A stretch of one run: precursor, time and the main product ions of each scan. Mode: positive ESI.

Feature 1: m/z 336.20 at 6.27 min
Major [above 33% of base peak]:
318.242; 319.272
Moderate [8-33%]:
248.180; 276.124; 278.231; 292.216; 300.187; 301.092
Minor [below 8%]:
99.133; 101.120; 113.030; 123.094; 137.180; 141.136; 166.145; 195.043; 204.199; 222.205; 233.227; 236.233; 294.208; 308.276

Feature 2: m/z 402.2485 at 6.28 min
Major [above 33% of base peak]:
329.085; 385.281
Moderate [8-33%]:
283.214; 361.194; 386.206
Minor [below 8%]:
123.056; 197.153; 249.246; 255.173; 269.117; 273.157; 284.274; 291.233; 315.191; 343.195; 345.257; 347.163; 357.352; 367.248; 368.231; 375.396; 384.207

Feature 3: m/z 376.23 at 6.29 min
Major [above 33% of base peak]:
99.046; 157.037; 341.250; 359.147
Moderate [8-33%]:
97.081; 113.074; 358.267
Minor [below 8%]:
101.041; 109.141; 111.131; 141.045; 169.056; 171.161; 183.185; 256.289; 299.078; 313.154; 316.177; 317.107; 325.309; 340.288; 357.254

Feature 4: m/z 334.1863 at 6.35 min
Major [above 33% of base peak]:
97.070; 101.112; 317.154
Moderate [8-33%]:
99.107; 109.135; 111.122; 113.085; 115.017; 123.088; 131.073; 141.131; 149.054; 157.182; 167.095; 169.109; 171.199; 187.127; 204.223; 215.098; 243.097; 257.112; 299.179

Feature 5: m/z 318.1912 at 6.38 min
Major [above 33% of base peak]:
301.014
Moderate [8-33%]:
97.059; 99.040; 157.040; 169.037; 283.067
Minor [below 8%]:
95.087; 101.103; 109.039; 111.110; 113.051; 115.055; 123.131; 125.040; 127.101; 143.150; 155.101; 171.104; 183.096; 215.076; 243.172; 258.230

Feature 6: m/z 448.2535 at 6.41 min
Major [above 33% of base peak]:
430.408; 431.231
Moderate [8-33%]:
97.064; 99.070; 101.111; 109.112; 113.024; 115.104; 123.116; 125.010; 141.161; 157.069; 169.078; 187.176; 204.205; 318.178; 371.251; 388.264; 403.235; 412.282; 413.201; 429.404

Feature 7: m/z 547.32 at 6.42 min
Major [above 33% of base peak]:
529.438; 530.366
Moderate [8-33%]:
417.255; 459.443; 487.211; 489.320; 511.485; 512.334; 528.381; 538.693
Minor [below 8%]:
341.220; 343.284; 403.408; 415.331; 433.325; 447.397; 471.520; 473.317; 485.497; 501.255; 503.403; 541.629

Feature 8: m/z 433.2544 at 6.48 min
Major [above 33% of base peak]:
416.391; 417.241
Moderate [8-33%]:
99.058; 111.140; 113.133; 123.042; 141.148; 157.137; 304.251; 371.059; 374.279; 398.681; 399.384; 415.355
Minor [below 8%]:
101.052; 109.129; 127.127; 137.160; 139.161; 155.133; 169.133; 357.326

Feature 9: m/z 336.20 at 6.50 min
Major [above 33% of base peak]:
318.225; 319.183
Moderate [8-33%]:
276.215; 278.176; 300.266; 301.212
Minor [below 8%]:
101.136; 109.139; 111.137; 113.145; 137.144; 178.223; 183.190; 218.152; 222.230; 224.209; 248.198; 285.297; 290.212; 292.146; 293.289; 308.195

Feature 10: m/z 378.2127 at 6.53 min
Major [above 33% of base peak]:
99.080; 360.287; 361.191
Moderate [8-33%]:
101.028; 109.135; 111.103; 113.119; 115.079; 123.148; 125.103; 140.980; 142.178; 154.925; 157.158; 171.154; 248.147; 290.301; 318.250; 320.289; 343.276; 359.354
Minor [below 8%]:
185.074

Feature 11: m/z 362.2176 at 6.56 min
Major [above 33% of base peak]:
344.333; 345.160; 362.223
Moderate [8-33%]:
97.028; 99.029; 101.042; 113.069; 115.096; 123.133; 157.024; 327.132
Minor [below 8%]:
109.144; 111.029; 132.098; 133.155; 139.175; 141.125; 215.086; 232.152; 243.054; 302.232; 303.214

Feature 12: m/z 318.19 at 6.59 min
Major [above 33% of base peak]:
157.073; 301.168
Moderate [8-33%]:
97.056; 101.037; 169.073; 243.112; 283.154; 300.348
Minor [below 8%]:
95.088; 109.146; 113.047; 115.076; 123.162; 125.161; 127.126; 141.083; 143.174; 155.111; 165.147; 171.089; 183.209; 203.142

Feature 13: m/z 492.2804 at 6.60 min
Major [above 33% of base peak]:
474.424; 475.267
Moderate [8-33%]:
113.036; 123.137; 157.109; 362.041; 432.327; 457.305; 473.423; 483.658
Minor [below 8%]:
115.084; 121.106; 137.141; 139.157; 248.117; 319.295; 403.461; 404.327; 415.230; 429.304; 434.336; 456.094

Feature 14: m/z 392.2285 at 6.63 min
Major [above 33% of base peak]:
374.299; 375.163
Moderate [8-33%]:
97.055; 99.021; 111.080; 113.130; 115.080; 122.997; 127.140; 149.029; 156.972; 171.040; 262.313; 279.176; 280.172; 329.295; 332.311; 341.227; 356.322; 357.205; 373.375
Minor [below 8%]:
169.186

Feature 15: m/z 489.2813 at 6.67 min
Major [above 33% of base peak]:
471.254; 472.278; 480.773
Moderate [8-33%]:
401.249; 429.160; 431.324; 443.383; 445.162; 453.302; 454.277
Minor [below 8%]:
283.068; 317.219; 335.253; 359.249; 375.306; 377.177; 385.256; 389.304; 413.292; 427.424; 478.115; 481.490

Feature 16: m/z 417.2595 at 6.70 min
Major [above 33% of base peak]:
400.441; 401.247
Moderate [8-33%]:
99.079; 157.153; 341.301; 358.322; 383.143
Minor [below 8%]:
111.095; 113.125; 115.084; 123.068; 137.094; 139.161; 141.033; 153.152; 165.182; 169.213; 227.131; 343.271; 355.402; 373.323; 409.312

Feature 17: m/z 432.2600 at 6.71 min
Major [above 33% of base peak]:
415.269
Moderate [8-33%]:
397.213; 414.454
Minor [below 8%]:
97.104; 99.074; 109.096; 111.111; 113.023; 123.068; 125.149; 127.105; 137.118; 155.157; 167.174; 169.144; 171.092; 302.179; 355.068; 372.169; 381.257; 396.358; 413.342

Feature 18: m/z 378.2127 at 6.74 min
Major [above 33% of base peak]:
99.021; 360.314; 361.208
Moderate [8-33%]:
97.073; 101.064; 109.109; 111.111; 113.045; 115.028; 123.136; 137.150; 141.060; 155.196; 157.199; 191.041; 195.206; 248.141; 290.350; 318.148; 342.281; 343.227; 359.366

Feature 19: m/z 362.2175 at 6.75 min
Major [above 33% of base peak]:
345.248
Moderate [8-33%]:
97.088; 99.061; 101.112; 115.155; 123.143; 157.134; 327.231; 344.364
Minor [below 8%]:
111.087; 137.102; 141.129; 151.183; 169.082; 232.207; 260.275; 285.187; 302.108; 311.267; 326.279; 334.413; 343.323

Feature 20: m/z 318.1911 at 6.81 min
Major [above 33% of base peak]:
157.078; 301.186
Moderate [8-33%]:
97.092; 99.063; 113.034; 169.098; 283.138; 300.367
Minor [below 8%]:
95.087; 109.121; 111.049; 115.121; 123.090; 127.131; 141.167; 143.027; 165.178; 183.179; 203.186; 243.103; 255.072; 299.302

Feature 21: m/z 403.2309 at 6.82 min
Major [above 33% of base peak]:
329.149
Moderate [8-33%]:
283.325; 361.182; 385.333; 386.228
Minor [below 8%]:
123.127; 211.204; 255.270; 269.261; 271.172; 273.231; 279.318; 301.208; 313.254; 315.247; 343.065; 345.337; 347.253; 357.299; 359.187; 367.208; 375.392

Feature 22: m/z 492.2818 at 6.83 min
Major [above 33% of base peak]:
474.412; 475.317
Moderate [8-33%]:
111.023; 113.092; 123.142; 157.094; 362.299; 392.829; 403.118; 432.247; 457.335; 473.386; 483.341; 484.021
Minor [below 8%]:
115.096; 404.378; 417.209; 425.242; 429.358; 434.292; 455.828; 456.669

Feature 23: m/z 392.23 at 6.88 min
Major [above 33% of base peak]:
374.357; 375.204
Moderate [8-33%]:
97.068; 99.075; 101.091; 111.012; 113.104; 123.166; 127.096; 149.116; 153.172; 157.125; 262.215; 279.130; 280.257; 329.293; 332.225; 333.382; 346.240; 357.246; 373.353; 384.375

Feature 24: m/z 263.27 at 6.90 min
Major [above 33% of base peak]:
132.128
Moderate [8-33%]:
245.172
Minor [below 8%]:
109.120; 123.090; 137.092; 146.116; 151.111; 161.108; 165.157; 167.191; 187.158; 189.220; 203.210; 205.096; 207.221; 217.118; 219.177; 221.185; 227.202; 235.237; 246.177

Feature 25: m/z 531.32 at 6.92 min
Major [above 33% of base peak]:
513.382; 514.309
Moderate [8-33%]:
269.181; 283.138; 327.168; 341.223; 345.217; 401.256; 417.219; 443.285; 455.421; 471.296; 473.351; 485.507; 487.358; 495.399; 496.361; 512.465; 522.912
Minor [below 8%]:
325.267; 359.434; 373.329

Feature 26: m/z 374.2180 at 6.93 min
Major [above 33% of base peak]:
357.280; 358.246
Moderate [8-33%]:
118.150; 123.084; 255.242; 258.294; 315.202; 317.233; 329.232; 331.268; 339.317; 347.411
Minor [below 8%]:
205.215; 221.113; 263.172; 275.145; 287.241; 298.292; 301.281; 319.380; 333.239; 356.370

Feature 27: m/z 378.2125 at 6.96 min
Major [above 33% of base peak]:
97.036; 99.020; 113.017; 115.050; 157.061; 248.112; 343.210; 360.311; 361.239
Moderate [8-33%]:
85.021; 95.092; 101.136; 111.089; 122.980; 131.077; 137.150; 141.072; 195.212; 231.117; 318.177; 327.088; 332.365

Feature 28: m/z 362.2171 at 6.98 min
Major [above 33% of base peak]:
344.371; 345.223
Moderate [8-33%]:
97.078; 99.042; 113.062; 123.139; 157.026; 260.205; 302.263; 326.741; 327.342; 343.327
Minor [below 8%]:
115.114; 132.170; 133.110; 137.155; 141.115; 181.128; 214.818; 232.170; 285.245; 317.203

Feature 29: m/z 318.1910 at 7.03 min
Major [above 33% of base peak]:
157.056; 301.172
Moderate [8-33%]:
97.086; 99.080; 169.104; 283.169; 300.274
Minor [below 8%]:
95.102; 109.091; 111.102; 113.130; 115.075; 123.140; 125.072; 127.117; 141.156; 143.133; 155.192; 165.192; 183.134; 241.235; 243.088

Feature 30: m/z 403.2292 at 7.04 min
Major [above 33% of base peak]:
329.129; 385.330
Moderate [8-33%]:
283.323; 361.243; 386.252
Minor [below 8%]:
191.235; 213.209; 255.146; 269.180; 271.174; 273.026; 291.299; 315.283; 327.320; 343.252; 345.297; 357.350; 366.328; 367.381; 368.258; 375.313; 384.469

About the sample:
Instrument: LTQ Velos ETD
Run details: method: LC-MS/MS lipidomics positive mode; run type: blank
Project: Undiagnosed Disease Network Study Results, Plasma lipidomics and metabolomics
